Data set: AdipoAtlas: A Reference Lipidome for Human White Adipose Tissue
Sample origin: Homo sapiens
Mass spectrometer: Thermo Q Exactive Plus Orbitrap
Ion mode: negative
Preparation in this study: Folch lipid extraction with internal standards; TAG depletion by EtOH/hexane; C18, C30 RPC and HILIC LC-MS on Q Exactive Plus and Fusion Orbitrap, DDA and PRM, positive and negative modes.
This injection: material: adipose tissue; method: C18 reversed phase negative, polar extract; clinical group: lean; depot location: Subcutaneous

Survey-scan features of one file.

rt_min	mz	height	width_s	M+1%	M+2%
26.82	160.976	2.4e5	3	-	-
26.82	172.941	5.1e4	116	-	-
26.82	205.014	4.5e4	41	-	-
26.84	537.900	8.8e4	156	-	-
26.85	159.975	6.3e4	159	-	-
26.89	181.976	4.9e4	14	-	-
26.91	160.976	2.1e5	6	-	-
26.91	458.868	5.9e4	161	-	-
26.96	401.885	7.2e4	148	-	-
26.97	528.852	3.7e4	73	-	-
26.97	160.976	2.1e5	4	-	-
26.99	432.865	8.1e4	158	-	-
27.00	160.976	2.0e5	3	-	-
27.00	265.875	5.9e4	60	-	-
27.00	390.880	4.5e4	13	-	-
27.01	115.920	3.0e5	52	-	-
27.04	307.922	4.8e4	114	-	-
27.08	160.976	2.2e5	6	-	-
27.11	155.874	1.1e5	163	-	-
27.16	160.976	2.2e5	3	-	-
27.16	844.801	4.1e4	34	-	-
27.17	370.886	6.2e4	102	-	-
27.18	160.976	2.2e5	6	-	-
27.18	640.838	1.0e5	122	-	-
27.18	469.872	4.3e4	76	-	-
27.20	574.848	5.5e4	59	-	-
27.22	157.872	4.9e4	96	-	-
27.25	134.866	6.5e5	58	-	-
27.25	386.939	6.0e4	165	-	-
27.26	197.963	9.7e4	160	-	-
27.27	506.861	5.8e4	64	-	-
27.29	404.881	5.4e4	33	-	-
27.30	160.976	2.2e5	3	-	-
27.30	504.864	1.7e5	118	-	-
27.30	263.877	1.0e5	155	-	-
27.32	265.950	9.5e4	159	-	-
27.37	366.874	5.7e4	155	-	-
27.42	572.851	1.4e5	113	-	-
27.43	160.976	2.4e5	8	-	-
27.44	396.891	5.3e4	65	-	-
